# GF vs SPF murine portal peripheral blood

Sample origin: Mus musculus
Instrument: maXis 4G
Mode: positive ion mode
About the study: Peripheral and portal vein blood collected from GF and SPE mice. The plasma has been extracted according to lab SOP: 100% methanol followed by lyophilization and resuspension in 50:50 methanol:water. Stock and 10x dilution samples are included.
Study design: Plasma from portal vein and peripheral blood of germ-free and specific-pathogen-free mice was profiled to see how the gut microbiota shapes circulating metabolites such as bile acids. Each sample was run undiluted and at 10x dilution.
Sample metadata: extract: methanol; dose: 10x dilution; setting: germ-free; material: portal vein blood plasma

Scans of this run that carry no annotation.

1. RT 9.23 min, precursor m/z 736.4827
ms2 = {104.110: 18, 140.071: 10, 179.098: 13, 233.191: 25, 243.151: 12, 248.880: 10, 396.757: 10, 497.061: 11, 516.014: 11, 522.037: 10, 546.355: 15, 598.863: 12, 647.693: 11, 736.483: 100}

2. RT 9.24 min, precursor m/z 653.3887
ms2 = {184.074: 4, 197.076: 1, 199.061: 2, 215.164: 1, 227.094: 1, 243.086: 1, 271.154: 2, 299.269: 1, 335.169: 1, 403.191: 2, 419.176: 1, 421.426: 1, 650.444: 2, 653.388: 100}

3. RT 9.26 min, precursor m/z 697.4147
ms2 = {147.949: 3, 161.002: 3, 162.948: 3, 168.103: 3, 170.061: 3, 244.987: 3, 364.353: 3, 391.840: 4, 403.108: 3, 506.253: 3, 618.407: 3, 636.260: 3, 671.447: 4, 697.409: 100}

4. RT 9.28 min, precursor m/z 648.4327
ms2 = {101.060: 14, 104.110: 11, 113.907: 10, 121.067: 16, 165.088: 11, 181.080: 11, 183.061: 11, 184.075: 11, 233.192: 12, 315.141: 15, 388.926: 13, 419.179: 11, 450.061: 12, 648.436: 100}

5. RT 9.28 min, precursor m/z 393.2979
ms2 = {118.920: 15, 123.083: 15, 135.926: 11, 149.015: 15, 170.915: 11, 181.084: 10, 189.957: 10, 191.039: 11, 200.854: 10, 216.942: 11, 233.230: 12, 309.089: 11, 335.253: 12, 393.296: 100}

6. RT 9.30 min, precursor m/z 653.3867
ms2 = {103.127: 5, 104.107: 4, 123.082: 6, 137.062: 6, 153.137: 5, 255.116: 5, 285.134: 6, 304.961: 5, 316.165: 10, 334.993: 4, 348.227: 5, 493.166: 6, 531.041: 5, 653.388: 100}

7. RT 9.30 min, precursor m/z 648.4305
ms2 = {131.073: 12, 157.020: 21, 184.077: 25, 191.025: 11, 277.219: 21, 368.292: 11, 399.254: 10, 420.754: 10, 478.337: 16, 573.401: 10, 575.538: 10, 631.396: 10, 646.338: 11, 648.428: 100}

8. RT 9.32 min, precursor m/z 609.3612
ms2 = {89.061: 3, 197.074: 3, 234.199: 3, 243.126: 3, 265.109: 3, 290.110: 3, 296.937: 3, 309.081: 3, 357.230: 3, 358.651: 4, 385.840: 4, 605.882: 3, 607.229: 4, 609.361: 100}

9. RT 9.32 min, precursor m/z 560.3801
ms2 = {121.068: 20, 165.094: 7, 166.096: 6, 184.077: 9, 189.086: 6, 227.090: 10, 233.190: 18, 262.881: 6, 277.216: 21, 403.231: 10, 451.420: 6, 501.513: 8, 515.354: 7, 560.380: 100}

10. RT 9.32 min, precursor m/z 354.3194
ms2 = {75.026: 34, 81.066: 19, 113.079: 43, 117.036: 24, 141.112: 20, 147.091: 27, 149.011: 25, 149.090: 23, 199.031: 19, 251.073: 21, 313.290: 58, 331.306: 100, 332.308: 38, 354.318: 49}

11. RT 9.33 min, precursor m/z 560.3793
ms2 = {89.061: 16, 133.085: 12, 148.085: 9, 159.120: 15, 165.090: 11, 233.183: 9, 251.125: 11, 403.235: 15, 428.819: 9, 440.300: 9, 459.813: 9, 515.356: 15, 516.348: 10, 560.376: 100}

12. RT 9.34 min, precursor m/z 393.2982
ms2 = {80.949: 14, 119.008: 10, 157.071: 10, 173.914: 14, 184.082: 18, 190.110: 11, 195.124: 14, 208.997: 17, 265.095: 12, 309.185: 12, 339.130: 12, 341.852: 15, 353.284: 21, 393.300: 100}

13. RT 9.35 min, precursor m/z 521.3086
ms2 = {104.107: 2, 125.001: 5, 169.103: 1, 170.056: 1, 184.075: 21, 227.129: 1, 238.981: 1, 257.075: 1, 320.758: 1, 351.059: 1, 507.360: 1, 507.500: 2, 519.317: 1, 521.311: 100}

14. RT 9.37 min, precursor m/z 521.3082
ms2 = {89.060: 2, 102.067: 1, 104.110: 6, 125.001: 5, 158.993: 2, 181.029: 2, 184.073: 24, 201.968: 2, 291.110: 2, 353.192: 2, 477.194: 2, 498.491: 3, 507.501: 2, 521.310: 100}

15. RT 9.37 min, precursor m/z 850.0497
ms2 = {120.967: 5, 144.111: 5, 212.918: 6, 254.964: 5, 305.262: 5, 379.036: 5, 451.951: 4, 515.080: 5, 543.944: 6, 576.523: 6, 619.039: 5, 807.997: 100, 808.999: 16, 850.046: 17}

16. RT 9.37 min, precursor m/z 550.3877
ms2 = {86.099: 25, 104.105: 17, 166.957: 16, 175.117: 18, 184.075: 100, 185.079: 20, 228.918: 21, 393.079: 15, 394.007: 15, 418.000: 18, 488.360: 14, 528.489: 19, 539.502: 14, 550.383: 52}

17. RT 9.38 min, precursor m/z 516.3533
ms2 = {97.106: 16, 121.066: 33, 135.114: 17, 151.035: 18, 184.077: 16, 229.054: 17, 252.052: 17, 260.081: 16, 264.268: 17, 264.964: 16, 345.101: 16, 363.072: 18, 443.851: 20, 516.358: 100}

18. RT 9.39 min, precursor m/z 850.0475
ms2 = {83.054: 7, 177.014: 7, 245.938: 6, 248.920: 7, 339.948: 7, 431.956: 8, 453.202: 6, 465.062: 6, 619.265: 6, 675.981: 15, 807.999: 100, 809.004: 12, 847.414: 6, 850.045: 25}

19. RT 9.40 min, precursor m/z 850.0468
ms2 = {80.949: 6, 95.052: 6, 228.920: 7, 236.961: 7, 245.931: 9, 246.923: 8, 248.912: 7, 288.010: 7, 337.204: 6, 635.975: 8, 675.970: 13, 676.968: 8, 808.003: 100, 808.999: 18}

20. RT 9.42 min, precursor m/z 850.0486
ms2 = {155.988: 8, 166.063: 9, 184.070: 9, 185.949: 13, 269.062: 10, 319.930: 9, 477.313: 11, 544.000: 8, 655.974: 9, 689.468: 9, 693.982: 9, 807.995: 100, 809.015: 21, 850.038: 44}

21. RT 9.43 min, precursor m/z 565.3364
ms2 = {131.972: 6, 136.123: 6, 312.885: 7, 351.163: 6, 392.197: 8, 420.233: 7, 421.237: 13, 422.243: 6, 435.248: 10, 457.208: 6, 470.072: 8, 479.240: 23, 480.242: 8, 565.331: 100}

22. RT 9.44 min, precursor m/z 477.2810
ms2 = {223.068: 5, 251.003: 7, 254.141: 6, 295.001: 5, 297.242: 7, 366.166: 5, 393.174: 6, 396.983: 7, 405.761: 5, 419.347: 5, 439.208: 6, 474.281: 5, 475.374: 6, 477.280: 100}

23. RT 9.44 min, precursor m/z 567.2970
ms2 = {89.061: 11, 166.059: 9, 217.110: 8, 405.210: 13, 406.219: 15, 407.231: 10, 421.237: 12, 422.241: 9, 479.249: 11, 493.266: 8, 494.261: 8, 538.276: 8, 565.331: 84, 567.294: 100}

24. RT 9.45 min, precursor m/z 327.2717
ms2 = {77.008: 44, 95.017: 68, 95.050: 17, 115.955: 18, 137.010: 20, 171.884: 16, 187.026: 17, 227.177: 16, 237.070: 21, 263.218: 21, 293.199: 16, 325.159: 17, 325.219: 18, 327.274: 100}

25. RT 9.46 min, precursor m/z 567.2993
ms2 = {105.112: 8, 263.102: 7, 421.239: 25, 422.231: 19, 431.206: 7, 449.133: 7, 471.782: 8, 478.331: 7, 479.253: 14, 486.714: 8, 522.518: 7, 529.106: 8, 565.337: 91, 567.294: 100}

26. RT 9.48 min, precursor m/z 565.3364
ms2 = {123.085: 7, 209.157: 8, 225.878: 8, 227.091: 8, 277.284: 8, 381.171: 8, 399.273: 7, 435.258: 8, 467.109: 8, 479.239: 7, 494.263: 8, 555.264: 9, 561.856: 7, 565.334: 100}

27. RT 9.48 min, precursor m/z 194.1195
ms2 = {82.935: 16, 84.961: 9, 94.901: 9, 107.962: 27, 108.960: 12, 109.959: 30, 110.976: 15, 135.045: 9, 137.102: 19, 150.099: 11, 151.983: 10, 155.075: 13, 164.988: 20, 194.122: 100}

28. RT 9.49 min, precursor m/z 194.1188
ms2 = {80.953: 4, 81.965: 5, 107.962: 11, 113.968: 4, 134.998: 5, 135.043: 7, 140.954: 6, 149.013: 5, 151.951: 13, 152.939: 7, 154.970: 5, 169.956: 7, 170.948: 5, 194.121: 100}

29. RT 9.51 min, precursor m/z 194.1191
ms2 = {81.039: 11, 107.960: 11, 110.975: 10, 121.068: 12, 135.044: 31, 138.073: 18, 144.956: 10, 149.013: 18, 151.981: 9, 162.005: 14, 171.063: 12, 171.946: 10, 187.971: 11, 194.121: 100}

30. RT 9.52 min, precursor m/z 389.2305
ms2 = {149.022: 11, 203.136: 12, 213.075: 12, 231.099: 10, 245.083: 13, 248.940: 10, 267.139: 11, 268.130: 10, 299.084: 11, 311.192: 10, 323.231: 10, 341.005: 10, 352.919: 10, 389.230: 100}

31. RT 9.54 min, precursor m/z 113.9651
ms2 = {81.996: 9, 83.995: 11, 89.005: 14, 90.948: 35, 91.003: 10, 92.000: 53, 96.047: 12, 99.005: 12, 100.006: 14, 109.011: 5, 113.965: 100}

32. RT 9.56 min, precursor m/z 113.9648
ms2 = {81.999: 13, 90.949: 8, 91.001: 44, 92.007: 35, 93.959: 13, 100.008: 20, 100.947: 14, 101.008: 21, 102.009: 26, 108.012: 15, 109.013: 12, 113.965: 100}

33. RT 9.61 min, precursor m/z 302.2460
ms2 = {106.090: 8, 110.981: 7, 133.927: 10, 194.908: 9, 208.824: 13, 227.183: 6, 234.012: 8, 239.002: 10, 245.116: 7, 283.264: 13, 302.244: 100}

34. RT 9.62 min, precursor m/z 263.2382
ms2 = {95.087: 76, 107.088: 78, 109.102: 100, 113.063: 92, 123.124: 73, 153.052: 78, 166.169: 80, 181.157: 90, 198.110: 90, 207.175: 75, 227.078: 82, 232.145: 90, 244.916: 78, 245.234: 75}

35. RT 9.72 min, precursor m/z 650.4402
ms2 = {121.066: 21, 125.000: 18, 175.103: 16, 184.075: 100, 211.119: 15, 230.033: 16, 315.142: 15, 351.084: 28, 369.172: 15, 415.290: 15, 423.305: 15, 612.318: 15, 648.427: 42, 650.434: 54}

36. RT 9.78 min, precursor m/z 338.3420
ms2 = {81.072: 14, 109.102: 7, 111.117: 9, 114.091: 9, 136.053: 7, 150.128: 6, 196.927: 7, 209.076: 9, 263.243: 10, 268.270: 7, 300.164: 8, 321.314: 13, 322.315: 15, 338.340: 100}

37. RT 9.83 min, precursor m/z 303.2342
ms2 = {81.071: 10, 91.056: 7, 95.092: 7, 102.950: 6, 133.103: 6, 146.862: 5, 159.128: 5, 175.148: 6, 189.171: 13, 203.144: 8, 265.906: 5, 301.148: 5, 301.680: 5, 303.234: 100}

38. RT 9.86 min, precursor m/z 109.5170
ms2 = {78.000: 14, 80.941: 5, 82.998: 6, 86.007: 8, 87.005: 100, 87.103: 6, 88.004: 15, 95.016: 14, 96.011: 57, 97.012: 23, 98.017: 8, 99.016: 5}

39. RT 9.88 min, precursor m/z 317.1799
ms2 = {80.948: 25, 110.978: 38, 122.067: 8, 130.999: 12, 152.989: 9, 176.985: 15, 189.006: 11, 197.120: 10, 211.149: 13, 261.099: 16, 279.120: 13, 295.675: 15, 315.132: 15, 317.181: 100}

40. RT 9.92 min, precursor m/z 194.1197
ms2 = {82.077: 7, 107.044: 8, 107.964: 9, 133.973: 7, 135.044: 20, 135.121: 9, 136.997: 8, 154.971: 10, 159.055: 12, 169.964: 17, 171.958: 8, 171.990: 14, 191.137: 9, 194.118: 100}

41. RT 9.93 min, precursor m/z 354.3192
ms2 = {97.105: 9, 98.932: 7, 99.062: 11, 111.111: 10, 118.077: 8, 165.085: 9, 187.148: 8, 270.781: 10, 295.281: 10, 313.294: 15, 331.303: 100, 332.306: 16, 349.321: 9, 354.317: 62}

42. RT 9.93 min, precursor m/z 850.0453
ms2 = {146.904: 6, 163.021: 6, 184.075: 10, 187.019: 8, 227.926: 6, 563.962: 6, 583.974: 11, 675.997: 7, 787.908: 6, 807.643: 8, 808.004: 100, 809.007: 39, 846.573: 6, 850.057: 24}

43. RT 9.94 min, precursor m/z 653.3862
ms2 = {96.995: 22, 97.066: 26, 163.107: 24, 184.072: 38, 193.084: 20, 223.097: 21, 305.251: 20, 325.038: 18, 354.203: 19, 404.103: 19, 469.312: 18, 566.951: 18, 651.349: 25, 653.388: 100}

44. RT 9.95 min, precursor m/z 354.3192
ms2 = {77.006: 14, 95.019: 8, 97.103: 12, 99.064: 13, 113.030: 6, 129.073: 5, 131.080: 10, 147.085: 12, 181.092: 5, 313.292: 17, 331.305: 100, 332.303: 15, 333.306: 7, 354.318: 33}

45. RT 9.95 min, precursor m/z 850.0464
ms2 = {163.986: 9, 175.991: 13, 227.926: 11, 245.938: 9, 266.119: 11, 319.946: 12, 501.214: 8, 675.971: 14, 695.984: 12, 773.566: 8, 805.528: 8, 808.005: 100, 809.012: 23, 850.048: 26}

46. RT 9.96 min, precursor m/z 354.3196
ms2 = {77.007: 11, 111.117: 5, 117.073: 8, 131.089: 15, 147.082: 7, 160.084: 5, 230.141: 8, 295.282: 5, 313.293: 22, 314.294: 10, 331.305: 100, 332.308: 17, 334.694: 5, 354.322: 40}

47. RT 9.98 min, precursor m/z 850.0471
ms2 = {125.004: 7, 184.073: 28, 227.927: 9, 228.911: 8, 247.006: 7, 279.023: 10, 299.929: 8, 317.936: 7, 429.258: 8, 675.973: 20, 676.993: 7, 808.001: 100, 809.011: 12, 848.458: 8}

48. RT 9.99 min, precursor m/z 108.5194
ms2 = {78.001: 29, 80.939: 8, 86.010: 13, 87.006: 100, 89.964: 9, 95.018: 13, 96.010: 40, 97.010: 22, 98.015: 38, 105.015: 27}

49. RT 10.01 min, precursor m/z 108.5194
ms2 = {78.001: 39, 80.939: 12, 82.999: 16, 83.998: 15, 86.008: 8, 87.006: 100, 95.011: 13, 96.010: 33, 98.018: 33, 107.017: 6}

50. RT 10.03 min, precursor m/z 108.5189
ms2 = {77.004: 17, 77.999: 26, 81.939: 10, 85.007: 13, 86.008: 45, 86.027: 20, 87.005: 100, 96.011: 75, 98.023: 15, 103.003: 15}

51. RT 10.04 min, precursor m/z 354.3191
ms2 = {75.029: 14, 117.075: 23, 121.065: 11, 132.088: 9, 149.103: 12, 184.079: 9, 264.274: 12, 295.282: 17, 313.295: 39, 331.305: 100, 332.306: 40, 349.310: 11, 350.315: 13, 354.319: 61}

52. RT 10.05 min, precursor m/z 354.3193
ms2 = {75.026: 6, 77.007: 14, 99.066: 5, 113.081: 13, 129.077: 6, 131.091: 8, 184.076: 7, 264.270: 8, 313.293: 29, 331.304: 100, 332.307: 26, 349.313: 11, 352.363: 5, 354.315: 47}

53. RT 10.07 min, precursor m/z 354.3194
ms2 = {75.028: 16, 77.005: 10, 97.049: 12, 99.064: 15, 117.073: 14, 131.088: 14, 184.076: 37, 264.267: 14, 295.283: 13, 313.296: 22, 314.292: 11, 331.302: 100, 332.301: 14, 354.318: 27}

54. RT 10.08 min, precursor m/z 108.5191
ms2 = {78.000: 59, 79.946: 16, 82.997: 35, 87.005: 100, 90.949: 17, 95.014: 30, 96.010: 92, 98.018: 18, 99.013: 12, 106.017: 19}

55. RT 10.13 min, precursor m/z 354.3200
ms2 = {77.007: 29, 81.073: 12, 113.078: 15, 117.076: 41, 131.090: 24, 147.084: 12, 184.075: 48, 264.271: 42, 295.280: 21, 313.293: 42, 331.300: 100, 332.305: 16, 349.317: 22, 354.321: 55}

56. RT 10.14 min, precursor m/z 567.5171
ms2 = {77.008: 9, 93.069: 10, 104.111: 12, 125.132: 10, 184.078: 20, 195.106: 13, 225.068: 16, 245.040: 11, 269.141: 10, 398.757: 12, 453.132: 9, 492.367: 14, 565.338: 65, 567.519: 100}

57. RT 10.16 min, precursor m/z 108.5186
ms2 = {78.000: 40, 78.999: 8, 81.999: 12, 82.998: 5, 86.007: 13, 87.006: 100, 95.011: 12, 96.010: 43, 97.953: 5, 98.016: 35, 105.019: 5}

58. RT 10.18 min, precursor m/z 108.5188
ms2 = {77.999: 15, 80.942: 7, 82.998: 14, 85.946: 4, 87.007: 100, 88.955: 4, 95.016: 14, 96.010: 57, 98.015: 8, 104.020: 6, 105.017: 6}

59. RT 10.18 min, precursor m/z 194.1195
ms2 = {107.052: 15, 107.960: 26, 116.969: 11, 125.101: 10, 133.074: 5, 135.045: 100, 139.924: 8, 151.952: 20, 152.949: 10, 164.986: 9, 170.957: 14, 177.132: 7, 194.119: 77}

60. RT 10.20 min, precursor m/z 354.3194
ms2 = {75.027: 8, 77.006: 10, 95.017: 13, 97.103: 9, 101.042: 9, 113.081: 14, 184.076: 20, 264.273: 28, 313.290: 27, 314.300: 11, 331.304: 100, 332.308: 14, 333.304: 10, 354.319: 28}

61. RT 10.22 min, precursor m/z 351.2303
ms2 = {130.069: 5, 131.092: 6, 145.056: 5, 176.090: 5, 184.074: 43, 195.123: 5, 233.114: 5, 238.119: 4, 240.262: 4, 256.256: 5, 264.269: 34, 313.291: 10, 331.300: 12, 351.230: 100}

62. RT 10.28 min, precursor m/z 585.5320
ms2 = {140.069: 8, 210.090: 12, 304.261: 100, 305.262: 19, 306.250: 7, 414.198: 9, 417.805: 10, 418.710: 8, 422.791: 9, 453.003: 7, 478.322: 7, 506.358: 7, 512.824: 7, 569.412: 8}

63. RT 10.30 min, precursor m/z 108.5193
ms2 = {78.000: 7, 83.002: 13, 84.035: 10, 86.008: 49, 87.004: 46, 95.015: 17, 96.010: 100, 97.010: 11, 98.014: 12}

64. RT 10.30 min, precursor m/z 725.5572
ms2 = {99.082: 13, 146.030: 19, 184.073: 100, 213.083: 12, 361.173: 12, 394.311: 13, 398.757: 16, 447.740: 14, 542.485: 39, 543.480: 30, 583.504: 18, 666.470: 25, 722.891: 13, 725.552: 78}

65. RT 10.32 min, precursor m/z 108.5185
ms2 = {78.003: 68, 79.055: 29, 80.941: 30, 81.938: 19, 86.912: 21, 87.007: 99, 87.069: 16, 90.945: 11, 95.010: 15, 96.010: 100, 98.017: 17, 98.951: 58, 105.017: 21}

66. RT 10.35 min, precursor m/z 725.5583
ms2 = {123.961: 17, 146.982: 36, 184.076: 99, 197.087: 21, 220.035: 17, 247.166: 19, 328.225: 21, 348.761: 18, 393.256: 20, 542.498: 34, 563.462: 18, 666.472: 19, 723.361: 28, 725.557: 100}

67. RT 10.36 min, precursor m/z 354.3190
ms2 = {77.006: 16, 99.064: 25, 113.079: 13, 117.076: 14, 125.000: 12, 131.091: 14, 147.084: 17, 184.077: 48, 264.274: 23, 313.289: 28, 314.301: 13, 331.303: 100, 332.309: 32, 354.323: 54}

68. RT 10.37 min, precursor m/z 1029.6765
ms2 = {86.098: 7, 104.110: 9, 179.075: 6, 184.075: 100, 184.998: 6, 185.075: 8, 528.983: 5, 543.510: 5, 549.012: 5, 561.389: 5, 615.557: 6, 751.174: 5, 780.574: 7, 1029.667: 28}

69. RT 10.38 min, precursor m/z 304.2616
ms2 = {80.950: 2, 96.925: 2, 137.098: 1, 143.071: 3, 174.961: 2, 207.136: 2, 212.238: 4, 225.114: 3, 237.108: 2, 245.230: 1, 247.233: 2, 258.875: 2, 285.195: 3, 304.262: 100}

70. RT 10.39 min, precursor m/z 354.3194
ms2 = {75.028: 18, 77.007: 17, 97.052: 13, 131.091: 26, 184.075: 54, 231.138: 17, 247.243: 13, 264.273: 35, 265.255: 26, 313.295: 18, 331.304: 100, 332.307: 36, 337.204: 16, 354.319: 39}

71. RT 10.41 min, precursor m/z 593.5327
ms2 = {174.135: 6, 223.135: 5, 255.119: 7, 258.159: 5, 278.207: 5, 310.311: 5, 322.220: 6, 347.244: 6, 479.428: 5, 575.220: 6, 575.522: 33, 576.524: 9, 591.292: 6, 593.532: 100}

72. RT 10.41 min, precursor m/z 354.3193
ms2 = {75.029: 18, 99.062: 21, 113.079: 26, 121.104: 17, 129.076: 19, 147.082: 20, 184.075: 38, 264.269: 24, 265.251: 22, 313.293: 44, 331.306: 99, 332.311: 21, 339.299: 17, 354.319: 100}

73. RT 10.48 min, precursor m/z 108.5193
ms2 = {82.996: 12, 85.012: 22, 86.007: 16, 87.005: 87, 95.014: 63, 96.010: 100, 98.013: 46, 99.001: 16, 106.015: 17}

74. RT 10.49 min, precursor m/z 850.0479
ms2 = {163.078: 6, 175.990: 20, 191.034: 6, 245.940: 8, 299.174: 6, 314.977: 7, 388.983: 7, 481.987: 8, 675.971: 9, 770.545: 6, 807.336: 7, 808.004: 100, 809.002: 19, 850.060: 16}

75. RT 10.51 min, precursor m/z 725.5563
ms2 = {181.057: 16, 184.076: 100, 188.135: 17, 193.193: 19, 211.001: 17, 216.132: 16, 217.031: 17, 300.993: 15, 323.175: 21, 477.138: 15, 542.497: 22, 565.314: 16, 666.495: 35, 725.554: 59}

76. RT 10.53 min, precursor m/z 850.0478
ms2 = {102.966: 8, 184.076: 14, 227.959: 8, 248.916: 15, 339.939: 8, 388.212: 8, 543.959: 8, 563.971: 11, 675.967: 10, 807.998: 100, 808.997: 13, 847.482: 11, 848.482: 12, 850.053: 27}

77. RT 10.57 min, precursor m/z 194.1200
ms2 = {107.962: 38, 108.962: 11, 116.970: 6, 135.048: 33, 136.045: 10, 148.099: 11, 152.937: 11, 154.961: 9, 155.978: 11, 169.992: 15, 171.965: 15, 194.120: 100}

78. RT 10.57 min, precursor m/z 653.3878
ms2 = {151.076: 12, 161.098: 14, 171.014: 12, 183.067: 14, 194.120: 11, 228.969: 12, 296.686: 12, 308.129: 12, 339.138: 13, 397.195: 11, 472.719: 13, 480.865: 11, 650.492: 12, 653.397: 100}

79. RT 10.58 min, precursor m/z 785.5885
ms2 = {184.074: 100, 185.079: 11, 781.553: 7, 782.562: 7, 783.571: 4, 785.591: 9}

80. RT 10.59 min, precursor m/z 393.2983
ms2 = {157.000: 9, 233.120: 10, 249.119: 9, 260.959: 10, 263.169: 11, 277.060: 9, 333.083: 10, 337.204: 9, 345.113: 10, 354.280: 11, 360.285: 9, 371.266: 17, 371.763: 9, 393.298: 100}

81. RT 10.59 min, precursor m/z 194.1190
ms2 = {89.065: 11, 124.956: 8, 129.072: 10, 135.044: 36, 139.069: 8, 152.940: 10, 153.950: 10, 154.972: 10, 169.958: 9, 170.946: 9, 171.019: 15, 194.120: 100}

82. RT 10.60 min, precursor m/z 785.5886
ms2 = {125.001: 6, 184.075: 100, 185.075: 8, 781.560: 16, 782.558: 10, 783.564: 4, 785.587: 11}

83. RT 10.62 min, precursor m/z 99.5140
ms2 = {77.999: 27, 78.999: 13, 79.998: 11, 87.006: 100, 88.005: 16, 89.006: 27, 96.000: 14, 97.011: 94, 98.002: 12}

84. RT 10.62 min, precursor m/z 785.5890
ms2 = {86.097: 4, 125.001: 5, 184.075: 100, 185.077: 6, 781.554: 8, 782.566: 7, 785.588: 11}

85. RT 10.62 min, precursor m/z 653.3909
ms2 = {117.039: 17, 151.077: 16, 157.107: 17, 171.016: 17, 186.124: 24, 191.017: 18, 252.180: 19, 315.142: 16, 319.714: 17, 353.288: 20, 459.421: 16, 617.829: 17, 650.060: 17, 653.384: 100}

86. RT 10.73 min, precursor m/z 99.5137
ms2 = {79.000: 41, 87.005: 72, 88.007: 54, 96.011: 100, 97.012: 35, 98.009: 69}

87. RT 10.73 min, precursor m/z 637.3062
ms2 = {175.016: 10, 199.065: 8, 305.251: 8, 327.185: 7, 337.023: 29, 339.023: 8, 393.083: 49, 394.077: 6, 469.116: 12, 525.180: 34, 526.198: 13, 581.248: 53, 582.249: 13, 637.312: 100}

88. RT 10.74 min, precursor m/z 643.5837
ms2 = {121.014: 42, 122.012: 25, 137.010: 16, 195.121: 17, 202.966: 23, 277.148: 15, 279.121: 15, 318.872: 15, 341.120: 16, 360.250: 17, 375.149: 16, 430.263: 16, 445.478: 18, 643.584: 100}

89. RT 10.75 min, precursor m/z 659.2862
ms2 = {87.084: 11, 123.043: 15, 150.093: 15, 161.023: 14, 163.073: 11, 199.054: 13, 230.059: 12, 279.120: 10, 315.270: 11, 373.253: 11, 377.149: 12, 493.798: 12, 529.177: 12, 659.291: 100}

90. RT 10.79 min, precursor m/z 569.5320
ms2 = {117.074: 2, 131.089: 3, 211.097: 2, 219.144: 4, 286.917: 2, 331.252: 2, 347.049: 3, 422.475: 2, 463.531: 3, 538.013: 3, 551.418: 3, 551.528: 3, 567.245: 3, 569.533: 100}

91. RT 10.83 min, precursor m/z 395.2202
ms2 = {116.975: 12, 131.002: 12, 173.018: 12, 174.992: 11, 177.004: 13, 195.071: 15, 313.168: 17, 331.171: 11, 347.183: 14, 348.189: 14, 349.194: 36, 367.191: 23, 369.193: 15, 393.300: 100}
